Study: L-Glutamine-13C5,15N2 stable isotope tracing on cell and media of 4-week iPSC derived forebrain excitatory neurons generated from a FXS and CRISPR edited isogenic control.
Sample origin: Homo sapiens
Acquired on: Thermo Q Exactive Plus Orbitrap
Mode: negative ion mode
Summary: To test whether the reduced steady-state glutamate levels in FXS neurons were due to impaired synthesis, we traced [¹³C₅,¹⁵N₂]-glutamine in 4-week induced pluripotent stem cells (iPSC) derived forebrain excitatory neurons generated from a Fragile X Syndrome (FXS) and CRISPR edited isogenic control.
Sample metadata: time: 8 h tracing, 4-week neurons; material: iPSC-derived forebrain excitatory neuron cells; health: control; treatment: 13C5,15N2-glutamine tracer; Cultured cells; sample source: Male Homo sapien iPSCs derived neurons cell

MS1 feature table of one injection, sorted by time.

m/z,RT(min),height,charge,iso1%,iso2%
292.096,7.27,1.1e5,-,-,-
529.163,7.27,1.1e5,1,16,-
236.078,7.27,1.1e5,-,-,-
256.120,7.27,1.1e5,-,-,-
234.063,7.27,9.6e4,-,-,-
292.132,7.27,8.9e4,-,-,-
97.003,7.29,2.6e5,-,-,-
100.998,7.29,2.4e5,-,-,-
84.019,7.29,2.4e5,-,-,-
156.041,7.29,2.2e5,-,-,-
92.013,7.29,2.0e5,-,-,-
127.014,7.29,1.4e5,-,-,-
311.045,7.29,7.7e5,1,5,39
316.981,7.29,5.1e5,-,-,-
315.985,7.29,1.5e5,-,-,-
121.028,7.31,4.8e5,-,-,-
238.007,7.31,4.0e5,-,-,-
325.095,7.31,2.6e5,-,-,-
134.894,7.31,2.3e5,-,-,-
162.842,7.31,2.2e5,-,-,-
269.015,7.31,1.8e5,-,-,-
170.996,7.31,1.7e5,-,-,-
384.050,7.31,1.4e5,-,-,-
295.050,7.31,1.0e5,-,-,-
324.099,7.31,8.9e4,-,-,-
246.057,7.32,2.6e5,1,8,-
362.069,7.32,2.0e5,-,-,-
323.038,7.32,1.6e5,-,-,-
328.169,7.32,1.6e5,-,-,-
406.903,7.32,1.1e5,-,-,-
362.027,7.32,9.5e4,-,-,-
206.049,7.34,6.1e5,-,-,-
172.957,7.34,4.9e5,-,-,-
198.954,7.34,4.4e5,-,-,-
218.104,7.34,4.0e5,-,-,-
163.839,7.34,3.4e5,-,-,-
165.836,7.34,3.3e5,-,-,-
258.921,7.34,2.8e5,-,-,-
336.899,7.34,2.6e5,1,11,-
276.932,7.34,2.6e5,-,-,-
233.924,7.34,1.5e5,-,-,-
384.078,7.34,1.4e5,-,-,-
310.902,7.34,1.3e5,-,-,-
292.104,7.34,1.1e5,-,-,-
254.080,7.34,9.5e4,-,-,-
254.939,7.34,9.2e4,-,-,-
312.909,7.36,5.9e5,1,23,41
207.068,7.36,5.8e5,-,-,-
288.909,7.36,5.4e5,-,-,-
284.049,7.36,5.1e5,-,-,-
132.885,7.36,4.8e5,-,-,-
316.081,7.36,4.7e5,-,-,-
330.919,7.36,4.4e5,1,23,38
209.934,7.36,3.8e5,-,-,-
377.086,7.36,2.7e5,-,-,-
288.090,7.36,1.9e5,-,-,-
318.078,7.36,1.9e5,-,-,-
364.890,7.36,1.9e5,-,-,-
287.912,7.36,1.8e5,-,-,-
251.004,7.36,1.6e5,-,-,-
294.994,7.36,1.6e5,-,-,-
268.902,7.36,1.5e5,-,-,-
335.043,7.36,1.5e5,-,-,-
329.923,7.36,1.4e5,-,-,-
252.941,7.36,1.4e5,-,-,-
311.912,7.36,1.2e5,-,-,-
248.054,7.36,1.2e5,-,-,-
372.971,7.36,1.2e5,-,-,-
289.909,7.36,9.0e4,-,-,-
363.023,7.37,2.5e5,-,-,-
132.867,7.39,2.5e5,-,-,-
266.081,7.39,1.6e5,-,-,-
294.111,7.39,1.6e5,-,-,-
263.105,7.39,1.5e5,-,-,-
262.094,7.39,1.4e5,-,-,-
276.101,7.39,1.4e5,-,-,-
111.008,7.39,1.2e5,-,-,-
284.091,7.39,1.1e5,-,-,-
229.049,7.39,1.1e5,-,-,-
309.122,7.39,9.8e4,-,-,-
244.095,7.39,9.3e4,-,-,-
390.982,7.39,1.6e5,-,-,-
178.061,7.41,7.2e5,-,-,-
205.073,7.41,6.4e5,-,-,-
142.050,7.41,6.3e5,-,-,-
117.020,7.41,6.0e5,-,-,-
146.054,7.41,5.8e5,-,-,-
320.093,7.41,5.7e5,1,10,-
199.062,7.41,5.5e5,-,-,-
162.078,7.41,5.4e5,-,-,-
169.051,7.41,5.0e5,-,-,-
135.019,7.41,4.4e5,-,-,-
188.093,7.41,4.0e5,-,-,-
115.029,7.41,3.9e5,-,-,-
172.070,7.41,3.8e5,-,-,-
148.062,7.41,3.5e5,-,-,-
212.057,7.41,3.4e5,-,-,-
201.089,7.41,3.2e5,-,-,-
220.083,7.41,3.1e5,-,-,-
215.093,7.41,3.1e5,-,-,-
168.041,7.41,3.0e5,-,-,-
178.072,7.41,2.4e5,-,-,-
134.054,7.41,2.4e5,-,-,-
194.056,7.41,2.3e5,-,-,-
164.065,7.41,2.3e5,-,-,-
187.098,7.41,2.3e5,-,-,-
188.082,7.41,2.2e5,-,-,-
249.089,7.41,2.1e5,-,-,-
225.054,7.41,1.9e5,-,-,-
187.081,7.41,1.9e5,-,-,-
170.072,7.41,1.8e5,-,-,-
119.043,7.41,1.8e5,-,-,-
148.070,7.41,1.8e5,-,-,-
171.030,7.41,1.7e5,-,-,-
257.080,7.41,1.7e5,-,-,-
243.065,7.41,1.6e5,-,-,-
265.121,7.41,1.6e5,-,-,-
265.085,7.41,1.5e5,1,10,-
199.098,7.41,1.4e5,-,-,-
254.116,7.41,1.4e5,-,-,-
298.106,7.41,1.3e5,-,-,-
252.066,7.41,1.2e5,-,-,-
271.132,7.41,1.2e5,-,-,-
306.111,7.41,1.0e5,-,-,-
247.095,7.41,1.0e5,-,-,-
310.106,7.41,1.0e5,-,-,-
229.092,7.41,9.5e4,-,-,-
381.085,7.41,4.4e5,1,12,-
380.088,7.41,9.3e4,-,-,-
383.047,7.43,1.7e5,-,-,-
169.833,7.43,1.7e5,-,-,-
227.093,7.43,1.5e5,-,-,-
199.804,7.46,6.2e5,-,-,-
164.835,7.46,3.0e5,-,-,-
158.081,7.46,2.3e5,-,-,-
319.100,7.46,2.0e5,-,-,-
371.137,7.46,1.8e5,1,13,-
396.021,7.46,1.7e5,1,9,63
472.131,7.46,3.7e5,1,17,-
117.020,7.48,7.4e5,-,-,-
338.063,7.48,6.5e5,1,16,40
98.035,7.48,4.7e5,-,-,-
109.003,7.48,3.9e5,-,-,-
126.030,7.48,2.5e5,-,-,-
91.039,7.48,1.6e5,-,-,-
319.007,7.48,1.5e5,-,-,-
143.070,7.48,1.4e5,-,-,-
140.071,7.48,1.1e5,-,-,-
220.084,7.50,3.2e5,-,-,-
207.088,7.50,3.0e5,-,-,-
182.056,7.50,3.0e5,-,-,-
141.066,7.50,2.5e5,-,-,-
123.030,7.50,2.5e5,-,-,-
206.068,7.50,2.4e5,-,-,-
106.048,7.50,2.4e5,-,-,-
163.050,7.50,1.8e5,-,-,-
221.068,7.50,1.7e5,-,-,-
171.102,7.50,1.6e5,-,-,-
123.066,7.50,1.6e5,-,-,-
170.072,7.50,1.5e5,-,-,-
216.052,7.50,1.3e5,-,-,-
140.034,7.50,1.3e5,-,-,-
175.098,7.50,1.2e5,-,-,-
287.126,7.50,1.1e5,-,-,-
232.120,7.50,9.8e4,-,-,-
225.078,7.50,9.1e4,-,-,-
255.822,7.51,1.2e5,-,-,-
369.121,7.53,7.1e5,1,16,-
561.215,7.53,4.8e5,1,27,-
583.198,7.53,3.3e5,1,22,-
282.119,7.53,2.6e5,-,-,-
470.169,7.53,2.2e5,1,20,-
98.060,7.53,1.5e5,-,-,-
368.125,7.53,1.4e5,-,-,-
257.819,7.53,1.3e5,-,-,-
379.069,7.53,4.7e5,1,12,-
293.010,7.53,3.6e5,-,-,-
323.079,7.53,2.4e5,1,11,-
378.073,7.53,1.6e5,-,-,-
96.008,7.55,7.2e5,-,-,-
135.066,7.55,5.5e5,-,-,-
73.016,7.55,5.3e5,-,-,-
467.157,7.55,4.0e5,-,-,-
94.040,7.55,3.8e5,-,-,-
79.029,7.55,3.6e5,-,-,-
97.003,7.55,3.5e5,-,-,-
215.021,7.55,3.0e5,-,-,-
100.998,7.55,2.9e5,-,-,-
167.057,7.55,2.7e5,-,-,-
124.014,7.55,2.3e5,-,-,-
121.003,7.55,2.2e5,-,-,-
149.082,7.55,2.2e5,-,-,-
153.066,7.55,2.1e5,-,-,-
96.044,7.55,2.1e5,-,-,-
84.044,7.55,2.0e5,-,-,-
168.077,7.55,1.9e5,-,-,-
99.055,7.55,1.8e5,-,-,-
149.071,7.55,1.7e5,-,-,-
280.120,7.55,1.6e5,-,-,-
188.046,7.55,1.3e5,-,-,-
280.091,7.55,1.0e5,-,-,-
198.041,7.55,1.0e5,-,-,-
246.062,7.55,9.0e4,-,-,-
302.086,7.56,4.4e5,1,6,-
250.093,7.56,3.5e5,-,-,-
117.019,7.58,7.8e5,-,-,-
115.014,7.58,6.5e5,-,-,-
137.046,7.58,4.5e5,-,-,-
218.067,7.58,4.3e5,-,-,-
121.028,7.58,3.9e5,-,-,-
100.003,7.58,3.3e5,-,-,-
108.032,7.58,2.4e5,-,-,-
128.932,7.58,2.2e5,-,-,-
128.071,7.58,2.0e5,-,-,-
139.014,7.58,1.6e5,-,-,-
157.086,7.58,1.5e5,-,-,-
122.054,7.58,1.5e5,-,-,-
209.067,7.58,1.1e5,-,-,-
236.114,7.60,7.7e5,-,-,-
295.007,7.60,1.7e5,-,-,-
239.140,7.60,1.0e5,-,-,-
172.035,7.62,4.0e5,-,-,-
141.016,7.62,2.8e5,-,-,-
233.043,7.62,1.7e5,-,-,-
460.168,7.63,2.0e5,-,-,-
117.020,7.65,6.7e5,-,-,-
241.084,7.65,5.4e5,-,-,-
229.084,7.65,4.3e5,-,-,-
230.068,7.65,4.0e5,-,-,-
223.073,7.65,4.0e5,-,-,-
226.073,7.65,4.0e5,-,-,-
227.105,7.65,3.8e5,-,-,-
257.116,7.65,3.7e5,-,-,-
267.100,7.65,3.4e5,-,-,-
252.100,7.65,3.4e5,-,-,-
186.041,7.65,2.8e5,-,-,-
172.070,7.65,2.7e5,-,-,-
227.068,7.65,2.6e5,-,-,-
264.100,7.65,2.3e5,-,-,-
187.081,7.65,2.2e5,-,-,-
365.090,7.65,2.2e5,-,-,-
131.043,7.65,2.2e5,-,-,-
273.111,7.65,2.1e5,-,-,-
281.116,7.65,2.0e5,-,-,-
278.116,7.65,2.0e5,-,-,-
149.071,7.65,1.9e5,-,-,-
257.079,7.65,1.9e5,-,-,-
240.100,7.65,1.9e5,-,-,-
238.073,7.65,1.9e5,-,-,-
135.038,7.65,1.8e5,-,-,-
222.078,7.65,1.8e5,-,-,-
227.093,7.65,1.8e5,-,-,-
256.095,7.65,1.7e5,-,-,-
195.067,7.65,1.6e5,-,-,-
250.085,7.65,1.6e5,-,-,-
260.115,7.65,1.4e5,-,-,-
254.080,7.65,1.4e5,-,-,-
233.068,7.65,1.3e5,-,-,-
279.100,7.65,1.3e5,-,-,-
280.131,7.65,1.3e5,-,-,-
276.100,7.65,1.3e5,-,-,-
233.104,7.65,1.3e5,-,-,-
224.057,7.65,1.2e5,-,-,-
290.116,7.65,1.2e5,-,-,-
321.122,7.65,1.2e5,-,-,-
223.083,7.65,1.2e5,-,-,-
269.080,7.65,1.2e5,-,-,-
232.120,7.65,1.1e5,-,-,-
245.104,7.65,1.1e5,-,-,-
247.084,7.65,1.1e5,-,-,-
235.075,7.67,2.4e5,-,-,-
307.084,7.67,2.3e5,1,10,-
117.074,7.67,1.8e5,-,-,-
221.012,7.67,1.1e5,-,-,-
535.182,7.67,1.8e5,1,20,-
463.094,7.69,2.4e5,-,-,-
205.159,7.69,2.3e5,-,-,-
170.996,7.69,2.1e5,-,-,-
239.023,7.69,1.5e5,-,-,-
200.053,7.72,2.5e5,-,-,-
181.060,7.72,2.0e5,-,-,-
118.979,7.72,1.8e5,-,-,-
312.172,7.72,1.8e5,-,-,-
200.041,7.72,1.5e5,-,-,-
148.990,7.72,1.2e5,-,-,-
234.063,7.72,9.3e4,-,-,-
306.100,7.74,7.0e5,-,-,-
72.008,7.74,4.7e5,-,-,-
242.052,7.74,2.9e5,-,-,-
139.983,7.74,2.8e5,-,-,-
119.047,7.74,1.9e5,-,-,-
144.066,7.74,1.6e5,-,-,-
259.091,7.74,1.2e5,-,-,-
265.148,7.75,2.4e5,-,-,-
305.104,7.75,1.5e5,-,-,-
455.166,7.75,8.9e4,-,-,-
246.076,7.76,4.2e5,-,-,-
122.063,7.76,3.2e5,-,-,-
169.097,7.76,2.9e5,-,-,-
196.054,7.76,1.9e5,-,-,-
349.162,7.76,1.4e5,-,-,-
171.102,7.76,1.4e5,-,-,-
367.074,7.76,1.1e5,-,-,-
221.154,7.76,1.1e5,-,-,-
451.106,7.76,9.2e4,-,-,-
235.083,7.76,9.2e4,-,-,-
278.088,7.77,1.7e5,-,-,-
458.152,7.77,1.0e5,-,-,-
239.105,7.79,3.5e5,-,-,-
227.105,7.79,3.2e5,-,-,-
230.068,7.79,3.0e5,-,-,-
257.116,7.79,2.9e5,-,-,-
162.030,7.79,2.8e5,-,-,-
115.029,7.79,2.7e5,-,-,-
252.100,7.79,2.7e5,-,-,-
149.054,7.79,2.5e5,-,-,-
174.041,7.79,2.4e5,-,-,-
217.084,7.79,2.4e5,-,-,-
220.083,7.79,2.0e5,-,-,-
231.088,7.79,1.9e5,-,-,-
417.155,7.79,1.9e5,-,-,-
248.079,7.79,1.9e5,-,-,-
157.086,7.79,1.7e5,-,-,-
221.067,7.79,1.6e5,-,-,-
239.069,7.79,1.5e5,-,-,-
400.165,7.79,1.5e5,-,-,-
283.131,7.79,1.5e5,-,-,-
280.096,7.79,1.5e5,-,-,-
238.109,7.79,1.5e5,-,-,-
246.063,7.79,1.4e5,-,-,-
260.079,7.79,1.3e5,-,-,-
244.120,7.79,1.3e5,-,-,-
271.131,7.79,1.3e5,-,-,-
284.127,7.79,1.3e5,-,-,-
254.116,7.79,1.2e5,-,-,-
293.127,7.79,1.1e5,-,-,-
302.128,7.79,1.1e5,-,-,-
256.120,7.79,1.0e5,-,-,-
296.090,7.79,1.0e5,-,-,-
258.111,7.79,9.9e4,-,-,-
293.116,7.79,9.9e4,-,-,-
287.126,7.79,9.9e4,-,-,-
261.111,7.79,9.7e4,-,-,-
367.125,7.79,2.5e5,-,-,-
508.198,7.79,1.2e5,-,-,-
189.041,7.81,2.8e5,-,-,-
118.055,7.81,2.4e5,-,-,-
97.003,7.81,2.3e5,-,-,-
246.100,7.81,2.3e5,-,-,-
135.038,7.81,1.9e5,-,-,-
155.045,7.81,1.7e5,-,-,-
137.071,7.81,1.7e5,-,-,-
96.044,7.81,1.6e5,-,-,-
102.055,7.81,1.4e5,-,-,-
233.068,7.81,1.3e5,-,-,-
296.102,7.81,1.2e5,-,-,-
228.052,7.81,1.1e5,-,-,-
326.137,7.81,9.8e4,-,-,-
291.111,7.81,9.7e4,-,-,-
290.116,7.81,9.7e4,-,-,-
130.050,7.84,3.9e5,-,-,-
266.105,7.84,2.1e5,-,-,-
170.996,7.84,2.0e5,-,-,-
228.089,7.86,5.7e5,-,-,-
243.100,7.86,3.9e5,-,-,-
230.104,7.86,3.9e5,-,-,-
241.084,7.86,3.9e5,-,-,-
232.084,7.86,3.1e5,-,-,-
240.089,7.86,3.1e5,-,-,-
223.073,7.86,3.0e5,-,-,-
130.061,7.86,2.9e5,-,-,-
254.105,7.86,2.8e5,-,-,-
269.116,7.86,2.6e5,-,-,-
267.100,7.86,2.5e5,-,-,-
253.084,7.86,2.4e5,-,-,-
236.094,7.86,2.0e5,-,-,-
242.068,7.86,1.9e5,-,-,-
283.095,7.86,1.7e5,-,-,-
256.084,7.86,1.6e5,-,-,-
270.111,7.86,1.6e5,-,-,-
399.095,7.86,1.6e5,-,-,-
238.085,7.86,1.5e5,-,-,-
285.111,7.86,1.4e5,-,-,-
245.115,7.86,1.3e5,-,-,-
270.100,7.86,1.2e5,-,-,-
467.177,7.86,1.1e5,-,-,-
269.079,7.86,1.1e5,-,-,-
306.111,7.86,1.1e5,-,-,-
247.095,7.86,1.1e5,-,-,-
279.100,7.86,1.0e5,-,-,-
252.089,7.86,9.9e4,-,-,-
280.132,7.86,9.0e4,-,-,-
242.080,7.86,8.9e4,-,-,-
283.030,7.88,8.2e5,-,-,-
401.076,7.88,4.0e5,-,-,-
310.125,7.88,3.0e5,-,-,-
95.060,7.88,1.8e5,-,-,-
135.011,7.88,1.7e5,-,-,-
223.090,7.88,1.4e5,-,-,-
366.133,7.88,1.3e5,-,-,-
